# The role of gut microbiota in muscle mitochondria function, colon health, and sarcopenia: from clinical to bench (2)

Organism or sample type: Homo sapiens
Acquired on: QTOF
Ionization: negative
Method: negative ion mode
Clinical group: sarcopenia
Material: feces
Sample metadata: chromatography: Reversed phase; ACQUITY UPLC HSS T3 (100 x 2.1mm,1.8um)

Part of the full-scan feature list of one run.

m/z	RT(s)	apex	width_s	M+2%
241.793	398	3.4e2	13	-
557.365	398	2.8e2	3	-
481.318	398	4.0e2	6	-
447.274	398	2.8e2	9	-
611.342	399	7.9e2	6	-
569.316	399	3.4e2	3	-
114.934	399	3.2e2	6	-
78.959	400	3.1e2	7	-
363.941	400	3.5e2	19	-
674.338	400	2.7e2	2	-
405.263	400	9.9e2	4	-
441.242	400	4.4e2	3	-
435.238	400	3.8e2	23	-
466.287	400	3.0e2	3	-
661.335	400	2.8e2	4	-
500.321	401	1.2e3	3	-
493.291	401	4.7e2	7	-
443.210	401	4.6e2	4	-
389.269	401	3.4e2	6	-
558.325	401	2.8e2	3	-
443.256	402	6.6e2	2	-
202.153	402	6.4e2	28	-
470.275	402	4.7e2	3	-
554.322	402	3.9e2	11	-
496.334	402	3.6e2	11	-
243.160	402	9.6e2	4	-
688.353	402	4.7e2	4	-
110.984	403	3.8e2	15	-
520.908	403	3.3e2	22	-
625.358	403	8.7e2	5	-
535.324	404	5.1e2	29	-
531.299	404	3.9e2	7	-
222.833	404	2.9e2	4	-
317.066	404	1.2e3	10	-
696.394	404	4.0e2	2	-
523.360	404	3.0e2	15	-
222.952	405	1.0e3	95	-
529.335	405	7.6e2	19	-
523.318	406	9.6e2	5	-
417.321	406	7.3e2	53	-
203.832	406	2.7e2	3	-
463.305	406	1.3e3	4	-
547.362	406	1.3e3	3	-
550.336	406	1.0e3	4	-
525.307	406	5.6e2	21	-
515.267	406	2.9e2	4	-
505.278	406	2.9e2	3	-
397.257	407	2.7e2	6	-
526.302	407	3.5e2	5	-
197.904	408	6.1e2	67	-
537.289	408	5.3e2	6	-
493.305	408	5.3e2	3	-
270.974	408	2.8e2	5	-
155.144	408	7.8e2	37	-
358.176	408	3.8e2	7	-
224.826	408	3.2e2	3	-
225.926	409	1.2e3	73	-
467.297	409	9.6e2	33	-
413.252	409	3.5e2	4	-
379.211	409	3.4e2	6	-
554.324	409	2.7e2	3	-
364.938	409	2.5e2	6	-
198.907	409	3.8e2	34	-
361.191	409	3.6e2	6	-
465.319	410	4.0e2	2	-
539.308	410	3.4e2	7	-
525.305	410	3.2e2	18	-
195.933	410	6.4e2	74	-
489.283	410	3.8e2	17	-
243.899	411	1.3e3	37	-
443.256	411	4.6e2	5	-
393.276	411	4.3e2	32	-
227.129	411	4.0e2	3	-
293.175	411	6.7e2	3	-
216.880	411	6.6e2	23	-
329.232	411	5.4e2	4	-
493.291	411	5.4e2	4	-
211.947	411	4.0e2	32	-
203.832	411	3.9e2	7	-
555.350	411	3.7e2	16	-
514.338	411	3.7e2	2	-
170.887	412	5.5e2	41	-
391.211	412	5.3e2	16	-
501.318	412	4.8e2	6	-
511.359	412	4.2e2	2	-
521.346	412	1.2e3	36	-
141.017	412	7.9e2	102	-
245.895	412	5.5e2	36	-
218.877	412	3.5e2	20	-
201.111	412	3.1e2	5	-
520.327	413	9.8e2	3	-
470.274	413	4.6e2	10	-
241.793	413	4.3e2	21	-
437.289	413	4.1e2	4	-
483.206	413	3.6e2	4	-
529.866	413	2.5e2	4	-
451.304	413	4.1e2	13	-
983.989	413	3.8e2	86	-
373.167	414	9.3e2	5	-
480.271	414	7.9e2	3	-
311.186	414	5.0e2	2	-
471.241	415	1.4e3	5	-
481.279	415	6.5e2	66	-
391.284	415	8.8e2	9	-
421.258	415	5.4e2	33	-
155.108	415	5.1e2	3	-
551.097	415	3.5e2	2	-
491.299	416	9.7e2	21	-
541.372	416	4.4e2	25	-
435.309	416	4.0e2	3	-
498.280	416	8.3e2	4	-
59.015	417	7.8e2	63	-
550.335	417	5.0e2	2	-
547.361	417	3.8e2	2	-
523.311	417	3.5e2	3	-
523.318	417	5.9e2	4	-
501.298	417	5.0e2	5	-
636.200	417	4.8e2	2	-
567.297	417	3.8e2	4	-
634.203	417	3.6e2	2	-
223.840	417	2.7e2	3	-
528.317	418	7.1e2	3	-
768.861	418	2.9e2	4	-
377.233	418	5.0e2	5	-
475.304	418	2.9e2	18	-
489.283	419	3.1e2	14	-
555.336	419	3.3e2	4	-
585.398	419	3.3e2	2	-
293.175	420	6.2e2	2	-
175.051	420	6.2e2	3	-
225.111	420	4.6e2	2	-
550.109	420	3.3e2	2	-
552.106	420	3.0e2	2	-
364.939	420	2.6e2	4	-
467.296	420	9.1e2	23	-
498.316	420	7.0e2	3	-
580.310	420	5.6e2	3	-
554.296	420	4.9e2	3	-
555.294	420	3.8e2	2	-
517.315	421	1.2e3	4	-
466.290	421	8.5e2	3	-
549.290	421	6.2e2	5	-
405.263	421	1.1e3	3	-
441.240	421	3.4e2	3	-
468.259	421	2.8e2	3	-
529.867	422	2.5e2	4	-
257.175	422	3.9e2	3	-
511.362	423	9.3e2	9	-
319.165	423	5.0e2	11	-
375.217	423	3.7e2	2	-
489.316	423	2.8e2	6	-
410.230	423	6.6e2	5	-
495.368	423	3.1e2	2	-
222.830	423	2.8e2	6	-
197.963	423	2.8e2	4	-
565.370	423	2.7e2	5	-
427.261	424	8.3e2	3	-
462.259	424	4.5e2	3	-
411.237	424	3.2e2	4	-
691.403	424	4.0e2	3	-
407.279	425	8.8e2	3	-
470.275	425	4.6e2	2	-
565.283	425	3.8e2	3	-
634.888	425	3.3e2	12	-
173.013	425	2.9e2	4	-
523.295	425	2.9e2	4	-
449.324	425	4.4e2	11	-
591.316	426	9.5e2	7	-
484.297	426	3.2e2	3	-
377.199	427	1.2e3	5	-
539.356	427	9.4e2	32	-
447.274	427	4.9e2	22	-
567.388	427	4.3e2	24	-
555.347	427	4.1e2	5	-
609.326	427	3.5e2	4	-
625.321	428	8.9e2	4	-
691.309	428	8.1e2	5	-
259.181	428	6.5e2	4	-
675.320	428	5.4e2	4	-
417.263	428	5.3e2	4	-
486.267	428	5.0e2	9	-
694.269	428	3.9e2	3	-
515.301	428	3.5e2	28	-
678.308	428	3.2e2	4	-
629.309	428	1.3e3	5	-
709.340	428	7.9e2	4	-
756.188	428	7.4e2	4	-
643.332	428	7.2e2	3	-
514.338	428	6.9e2	10	-
758.186	428	6.1e2	3	-
448.305	428	5.6e2	2	-
289.156	428	5.3e2	4	-
693.263	428	5.2e2	3	-
557.364	428	5.1e2	20	-
689.303	428	5.1e2	3	-
641.317	428	4.1e2	2	-
715.296	428	3.7e2	2	-
540.360	428	3.6e2	13	-
611.342	428	3.2e2	2	-
549.312	428	3.0e2	3	-
549.343	429	6.2e2	3	-
507.295	429	6.1e2	34	-
459.298	429	5.8e2	3	-
384.176	429	5.4e2	3	-
540.316	429	3.4e2	10	-
507.330	429	3.2e2	26	-
520.908	429	2.6e2	2	-
565.372	429	2.5e2	7	-
157.863	429	3.7e2	5	-
514.298	429	2.9e2	5	-
155.865	430	1.2e3	8	-
423.273	430	6.7e2	22	-
393.227	430	5.4e2	23	-
407.172	430	4.8e2	15	-
356.171	430	6.7e2	5	-
513.289	431	5.8e2	10	-
509.309	432	1.2e3	44	-
393.194	432	2.9e2	4	-
499.916	432	2.9e2	7	-
692.363	433	4.9e2	2	-
554.108	433	4.1e2	4	-
555.347	433	4.0e2	9	-
571.178	433	3.8e2	3	-
475.303	433	2.9e2	3	-
485.256	433	1.1e3	3	-
474.246	433	1.1e3	3	-
447.227	433	6.6e2	3	-
509.217	433	4.7e2	3	-
558.325	433	3.9e2	12	-
547.258	433	3.8e2	3	-
193.816	433	3.6e2	5	-
197.964	433	2.8e2	3	-
450.292	433	2.8e2	2	-
634.888	433	2.8e2	3	-
471.272	434	8.2e2	4	-
494.317	434	4.2e2	34	-
467.276	434	3.8e2	3	-
537.228	434	3.6e2	4	-
224.826	434	3.4e2	9	-
407.278	435	6.2e2	3	-
510.312	435	4.6e2	35	-
511.274	435	3.0e2	4	-
451.300	435	3.2e2	3	-
444.165	436	3.5e2	4	-
479.335	436	3.2e2	2	-
211.000	436	2.7e2	5	-
547.361	436	5.5e2	17	-
221.843	437	1.1e3	18	-
455.267	437	9.9e2	3	-
585.398	437	5.0e2	15	-
201.025	437	4.8e2	27	-
425.289	437	3.1e2	2	-
523.317	437	1.2e3	3	46
460.131	437	5.1e2	5	-
524.365	437	3.2e2	6	-
311.223	437	2.7e2	2	-
694.376	438	3.6e2	6	-
463.305	438	2.4e2	3	-
195.933	439	5.7e2	16	-
259.816	439	6.0e2	21	-
452.265	439	3.7e2	2	-
281.248	439	3.4e2	5	-
554.320	439	2.6e2	3	-
450.321	440	6.4e2	3	-
426.277	440	4.8e2	2	-
485.306	440	3.9e2	6	-
393.193	440	3.7e2	8	-
173.013	440	2.9e2	10	-
461.289	441	5.4e2	5	-
445.294	441	5.0e2	4	-
483.242	441	2.8e2	5	-
192.958	441	5.8e2	17	-
553.374	441	4.0e2	2	-
211.947	441	4.0e2	7	-
634.888	441	2.6e2	5	-
580.395	442	6.7e2	3	-
447.310	442	4.8e2	6	-
210.949	442	4.3e2	5	-
389.145	442	4.0e2	2	-
315.253	443	6.7e2	4	-
387.253	443	4.6e2	4	-
281.247	443	3.0e2	2	-
441.284	443	6.2e2	9	-
363.253	443	5.5e2	3	-
241.181	443	3.8e2	24	-
377.200	443	3.7e2	6	-
527.318	443	3.4e2	7	-
222.952	444	1.0e3	29	-
172.883	444	2.9e2	6	-
533.284	444	1.3e3	3	-
479.309	444	3.7e2	2	-
501.298	445	4.2e2	5	-
460.131	445	4.1e2	2	-
528.316	445	6.6e2	6	-
194.928	445	4.2e2	27	-
362.190	445	2.8e2	4	-
463.268	446	6.0e2	22	-
444.165	446	3.5e2	3	-
270.974	446	2.6e2	5	-
569.402	446	5.1e2	15	-
511.233	447	8.3e2	4	-
451.241	447	4.3e2	3	-
541.318	447	2.8e2	3	-
491.210	447	6.8e2	3	-
805.557	447	5.8e2	3	-
485.310	447	4.8e2	6	-
555.223	447	4.4e2	2	-
197.963	447	3.6e2	4	-
449.243	448	1.1e3	4	-
467.292	448	5.4e2	5	-
983.989	448	4.1e2	58	-
424.246	448	3.5e2	2	-
539.245	448	3.4e2	3	-
473.287	448	1.2e3	10	-
487.271	448	5.5e2	5	-
467.275	448	3.7e2	8	-
137.892	448	3.6e2	3	-
541.371	448	3.6e2	31	-
393.193	448	3.2e2	3	-
556.310	448	3.1e2	15	-
493.352	449	9.8e2	3	-
469.309	449	9.6e2	4	-
573.194	449	4.8e2	3	-
556.347	449	5.5e2	27	-
169.159	450	6.1e2	40	-
143.867	450	3.4e2	7	-
417.321	450	2.9e2	3	-
553.319	451	1.1e3	8	-
364.938	451	3.8e2	14	-
524.313	451	3.2e2	2	-
555.334	451	3.8e2	7	-
230.184	451	3.7e2	4	-
529.327	451	3.6e2	3	-
585.397	451	3.2e2	7	-
625.357	452	9.1e2	3	-
688.353	452	5.6e2	3	-
539.245	452	2.9e2	3	-
475.304	452	2.7e2	7	-
424.245	452	9.9e2	3	-
516.148	452	5.8e2	3	-
805.555	453	6.6e2	2	-
491.209	453	5.5e2	2	-
556.120	453	5.1e2	3	-
555.222	453	4.0e2	2	-
573.194	453	3.8e2	3	-
518.145	453	3.6e2	3	-
529.867	453	3.3e2	8	-
552.246	453	3.2e2	2	-
211.134	453	2.7e2	2	-
766.535	454	5.0e2	2	-
512.284	454	5.0e2	25	-
549.275	454	4.4e2	9	-
555.339	454	2.7e2	3	-
483.241	454	6.1e2	6	-
387.253	454	6.0e2	3	-
515.272	454	3.4e2	2	-
634.888	454	2.6e2	11	-
436.335	455	1.1e3	3	-
434.265	455	1.0e3	3	-
488.236	455	9.1e2	3	-
736.388	455	6.6e2	4	-
709.369	455	3.8e2	2	-
499.329	455	6.2e2	2	-
195.933	455	4.3e2	7	-
210.950	456	3.9e2	7	-
493.351	456	6.7e2	2	-
185.155	456	3.1e2	3	-
551.304	456	3.1e2	6	-
198.906	456	2.8e2	6	-
469.304	457	6.9e2	3	-
146.966	457	1.1e3	66	-
441.284	458	5.8e2	8	-
496.301	458	4.8e2	3	-
823.604	458	4.1e2	4	-
141.868	458	4.0e2	6	-
529.328	458	2.6e2	3	-
525.378	458	2.4e2	3	-
550.109	458	1.1e3	4	-
880.485	458	4.7e2	3	-
554.105	458	4.3e2	5	-
419.242	458	4.1e2	20	-
537.227	458	4.0e2	4	-
552.107	459	1.0e3	5	-
509.219	459	6.9e2	5	-
585.398	459	6.2e2	4	-
527.320	459	5.1e2	6	-
227.202	459	4.8e2	3	-
172.884	459	4.7e2	14	-
361.205	459	4.6e2	8	-
479.336	459	4.0e2	9	-
485.309	459	4.0e2	8	-
510.312	459	3.6e2	10	-
517.313	459	3.5e2	4	-
216.880	459	1.0e3	5	-
571.178	459	8.2e2	4	-
487.199	459	7.4e2	2	-
721.427	459	6.7e2	20	-
519.330	459	5.4e2	36	-
488.332	459	5.2e2	3	-
393.195	459	4.9e2	3	-
